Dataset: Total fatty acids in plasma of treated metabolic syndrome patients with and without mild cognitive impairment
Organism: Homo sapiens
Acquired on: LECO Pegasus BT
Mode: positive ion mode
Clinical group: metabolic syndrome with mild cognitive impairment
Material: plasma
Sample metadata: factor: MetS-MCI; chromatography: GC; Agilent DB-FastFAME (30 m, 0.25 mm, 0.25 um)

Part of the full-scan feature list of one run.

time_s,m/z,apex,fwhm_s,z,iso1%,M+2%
330,74.014,1.7e2,195,-,-,-
864,81.070,3.7e4,64,-,-,-
864,95.086,2.5e4,49,-,-,-
